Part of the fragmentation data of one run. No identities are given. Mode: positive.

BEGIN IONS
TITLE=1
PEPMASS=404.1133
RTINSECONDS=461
211.1121 8
223.1104 29
237.1279 14
238.1350 14
255.0794 8
264.0461 6
265.0526 10
267.0639 6
275.2355 59
276.2358 10
300.0509 16
326.0715 9
348.1953 7
360.1905 6
370.1212 19
371.1296 14
402.3877 8
404.1134 100
END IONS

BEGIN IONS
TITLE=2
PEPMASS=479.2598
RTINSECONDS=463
177.0544 5
193.1046 7
207.1179 16
209.1272 10
223.0807 5
230.1594 4
232.1496 9
245.1914 4
247.1716 6
251.0475 5
277.0636 5
291.0941 6
309.8250 4
379.2986 28
384.1666 8
422.3154 5
464.2689 5
479.2602 100
END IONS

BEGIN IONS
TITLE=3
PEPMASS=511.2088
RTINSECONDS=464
189.0510 5
193.1519 6
200.1394 5
201.1192 5
244.1667 5
259.0029 15
279.0049 5
299.2768 5
327.1588 5
391.1680 5
392.2007 5
425.9911 14
426.9873 8
433.9591 5
453.1912 5
465.1964 7
508.2732 11
511.2085 100
END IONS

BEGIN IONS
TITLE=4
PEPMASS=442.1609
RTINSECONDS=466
207.9839 11
232.9861 16
235.0071 11
240.1100 10
251.1457 9
278.0054 71
279.0070 14
280.0018 16
287.1370 11
293.1378 9
360.0849 100
361.0872 27
362.0777 14
365.2227 8
376.0973 9
409.1791 11
424.2065 10
442.1578 22
END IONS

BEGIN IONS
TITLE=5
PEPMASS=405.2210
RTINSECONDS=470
191.0874 2
205.1074 2
209.0904 3
221.0947 7
221.1286 3
223.1107 4
231.1157 2
234.1012 7
249.1272 100
250.1307 22
313.1476 2
327.1745 94
328.1760 19
329.1858 3
END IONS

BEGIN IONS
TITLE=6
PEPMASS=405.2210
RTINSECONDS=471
167.9924 17
195.0838 9
220.0894 3
221.0951 6
222.1028 4
223.0635 3
223.1169 7
227.1158 3
249.1272 100
250.1108 4
250.1332 5
254.1437 3
283.0887 3
302.0687 5
327.1754 77
328.1764 23
333.1349 3
369.1744 4
END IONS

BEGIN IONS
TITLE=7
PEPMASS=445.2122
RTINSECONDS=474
167.9929 12
206.1138 11
224.1093 14
235.0925 15
261.1332 13
268.1939 11
294.2802 12
299.1780 14
313.1801 17
333.1548 11
336.3260 14
337.3221 12
345.3054 12
382.3312 100
383.3288 42
389.2572 12
414.1983 14
443.2975 18
END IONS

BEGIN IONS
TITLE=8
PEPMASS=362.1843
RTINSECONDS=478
185.0131 21
203.0234 15
207.0762 17
234.1302 14
248.1162 12
257.1229 43
285.0973 69
286.1012 15
298.1627 31
299.1575 12
303.1120 35
312.1448 12
340.3243 11
341.1727 9
351.1574 11
351.3250 8
360.3575 13
362.1809 100
END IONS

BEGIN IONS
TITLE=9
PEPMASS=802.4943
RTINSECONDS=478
211.1304 54
229.1408 88
243.1261 23
249.0990 22
283.2660 100
284.2618 30
321.1664 29
339.1731 33
340.1765 29
357.1957 25
394.1642 41
395.1604 49
439.2737 38
455.6799 21
457.2839 78
465.2394 25
551.5028 25
631.5757 22
END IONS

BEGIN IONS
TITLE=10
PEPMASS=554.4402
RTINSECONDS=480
180.0427 3
181.9973 3
261.8777 3
283.2626 26
284.2633 6
293.2250 3
295.1588 3
300.2868 6
340.3207 100
341.3239 15
362.3531 6
366.3344 14
385.1049 4
390.3289 3
430.9436 3
454.2764 4
552.4698 3
554.4418 11
END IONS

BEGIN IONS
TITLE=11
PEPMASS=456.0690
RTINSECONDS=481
179.9941 24
181.0014 10
182.0065 9
191.9932 18
207.0040 88
208.0085 11
209.0017 7
227.0592 4
228.0806 4
255.0956 19
256.1019 8
257.1066 6
272.0562 33
273.0607 4
289.0820 100
290.0880 29
291.0819 7
312.9931 8
END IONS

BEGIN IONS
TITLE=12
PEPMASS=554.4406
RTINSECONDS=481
197.9449 6
247.1479 5
255.2110 6
283.2652 41
284.2717 10
289.0379 6
300.2923 11
309.0863 5
340.3219 100
341.3246 18
366.3360 9
381.2406 7
382.1205 5
422.4260 5
431.9450 5
471.3609 6
505.3531 6
528.3562 5
END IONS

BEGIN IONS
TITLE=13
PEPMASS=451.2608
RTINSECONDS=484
173.0777 66
175.0675 16
193.1219 16
201.1104 21
211.1355 55
217.1131 18
218.1082 24
255.1603 73
256.1580 15
273.1711 100
274.1721 32
315.1006 15
354.1046 16
362.2054 18
401.2095 56
432.1455 15
448.3156 16
449.3609 21
END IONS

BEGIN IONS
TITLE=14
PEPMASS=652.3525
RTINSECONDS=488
225.1040 32
225.1246 26
268.1090 40
307.2630 43
311.2922 15
319.1461 14
330.1507 52
331.1461 13
349.2119 21
350.1867 100
351.2014 12
351.2967 14
423.2084 27
434.2078 24
466.2101 33
467.2155 13
548.2913 92
549.2900 31
END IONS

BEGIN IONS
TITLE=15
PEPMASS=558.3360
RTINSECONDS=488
209.1397 2
234.1158 3
239.1428 100
240.1438 7
261.1449 2
265.1635 3
267.1308 3
300.0662 2
307.2650 4
343.2072 50
344.2106 12
371.0539 2
391.2717 2
456.1638 2
501.2583 4
523.2454 8
541.2487 3
555.4041 3
END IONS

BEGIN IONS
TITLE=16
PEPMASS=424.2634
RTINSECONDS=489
203.0148 5
203.0791 4
223.1094 30
224.1089 7
225.1260 12
235.2048 4
245.0130 5
245.1493 5
246.1952 6
251.1433 100
252.1500 32
261.1950 5
301.1603 28
329.0720 5
329.1886 32
330.1954 12
391.1998 9
424.2646 6
END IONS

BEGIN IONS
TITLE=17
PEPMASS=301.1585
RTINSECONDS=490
177.0687 3
180.0951 5
181.0631 6
182.0695 3
190.0753 4
194.0729 9
195.0813 5
195.1193 5
203.0833 4
204.0904 3
205.1028 3
207.0803 2
208.0901 11
209.0922 3
223.1112 100
224.1154 14
225.1178 3
301.1591 17
END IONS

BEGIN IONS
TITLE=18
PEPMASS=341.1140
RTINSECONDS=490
175.1339 4
180.1015 2
206.1006 5
223.1141 2
226.0569 22
259.0343 100
260.0381 20
261.0329 11
262.0449 2
265.1736 2
308.1332 3
END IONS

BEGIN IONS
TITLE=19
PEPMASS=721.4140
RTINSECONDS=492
184.0723 3
261.2584 3
266.2546 4
305.1623 4
307.2614 12
361.1712 4
429.2084 3
446.4781 3
453.2122 3
577.5200 15
578.5236 11
579.5320 6
584.5047 2
677.4044 3
690.8784 2
719.3975 6
719.4563 5
721.4142 100
END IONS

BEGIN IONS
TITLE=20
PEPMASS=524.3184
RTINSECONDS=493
175.1116 2
184.0786 100
185.0827 16
185.1145 2
186.0783 3
191.1449 22
192.1421 2
201.0538 3
283.2632 11
303.2151 2
334.1836 9
335.1833 2
346.2209 14
374.2147 5
468.2490 5
524.3197 11
END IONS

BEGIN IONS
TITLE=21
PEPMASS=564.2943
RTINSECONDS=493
196.0679 13
214.1033 12
216.9655 15
223.0778 12
225.0894 17
238.8946 11
283.2596 21
294.0863 11
307.2637 84
308.2673 17
311.2966 25
368.3567 47
380.0534 12
399.2896 14
409.2513 12
492.3597 14
561.3027 11
564.2943 100
END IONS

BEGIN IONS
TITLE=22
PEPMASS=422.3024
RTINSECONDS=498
181.1062 9
193.1169 17
197.1138 9
207.0897 9
224.0153 8
249.1257 35
250.1397 14
251.2346 9
268.2698 8
272.1466 23
282.2771 12
301.1601 9
327.1742 100
328.1782 28
399.2256 10
404.2949 33
405.3050 9
422.3073 29
END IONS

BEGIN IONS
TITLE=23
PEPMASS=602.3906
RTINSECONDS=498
167.9937 6
185.0888 7
211.1367 9
261.1310 6
309.2790 13
311.2926 7
312.3006 8
335.2129 5
343.1761 6
393.2304 6
413.2193 72
414.2245 24
415.2202 11
431.2246 20
583.3560 6
585.3610 100
586.3735 44
587.3789 11
END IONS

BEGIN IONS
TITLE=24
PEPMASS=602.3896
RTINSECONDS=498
185.0739 13
211.1090 11
211.1361 13
225.0896 18
237.1302 8
239.1423 95
240.1499 9
303.1781 8
357.1794 11
413.2157 100
414.2210 32
431.2275 24
435.2001 9
498.1587 12
508.2963 10
585.3603 82
586.3712 48
602.3859 13
END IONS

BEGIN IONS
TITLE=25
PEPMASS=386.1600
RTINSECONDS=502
166.9872 3
167.9940 8
169.9912 3
182.1572 3
187.1467 3
188.1523 3
194.0791 3
260.0187 100
261.0224 12
262.0180 6
300.0489 5
325.3258 2
384.3196 2
386.1620 88
END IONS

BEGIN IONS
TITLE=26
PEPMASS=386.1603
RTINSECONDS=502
166.9865 3
167.9914 3
180.0620 2
245.0719 2
260.0202 100
261.0231 20
262.0160 12
325.3123 3
386.1610 94
END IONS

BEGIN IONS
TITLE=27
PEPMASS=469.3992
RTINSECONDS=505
170.9977 19
190.0737 15
199.9635 42
201.1211 16
203.1389 100
221.9529 47
223.1103 14
242.1865 15
255.2109 24
269.1222 17
286.2282 17
301.9107 51
327.0963 21
364.0841 28
371.3286 22
466.3212 15
466.4338 17
467.3085 16
END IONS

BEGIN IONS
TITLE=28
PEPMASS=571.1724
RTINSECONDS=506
191.1437 5
198.1265 3
240.9759 4
260.1996 5
313.1925 3
332.0800 4
339.3195 3
377.0439 6
378.0403 6
399.0235 25
400.0267 5
404.1864 24
405.1846 7
435.2076 3
568.3811 4
569.3765 6
569.5394 7
571.1729 100
END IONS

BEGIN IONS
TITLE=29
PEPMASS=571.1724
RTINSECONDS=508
244.0090 4
313.2024 3
313.2924 5
317.2486 8
331.2119 4
331.3060 4
332.2194 3
377.0442 11
378.0514 5
399.0262 31
400.0288 7
401.0191 3
404.1867 36
405.1898 12
406.1935 3
551.5211 3
569.5327 53
571.1729 100
END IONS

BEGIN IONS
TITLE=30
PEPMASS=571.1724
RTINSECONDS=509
232.0414 3
244.0121 3
245.0115 3
313.2116 3
317.2479 7
331.2106 5
331.2986 3
377.0446 10
378.0412 3
399.0265 21
400.0328 5
401.0298 4
404.1861 37
405.1881 14
417.0328 3
551.5211 5
569.5341 59
571.1713 100
END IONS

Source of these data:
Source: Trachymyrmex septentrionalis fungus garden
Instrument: maXis
Material: fungus garden
Extract: dichloromethane/methanol
Method: C18 reversed phase, ESI, maXis Q-TOF
Project: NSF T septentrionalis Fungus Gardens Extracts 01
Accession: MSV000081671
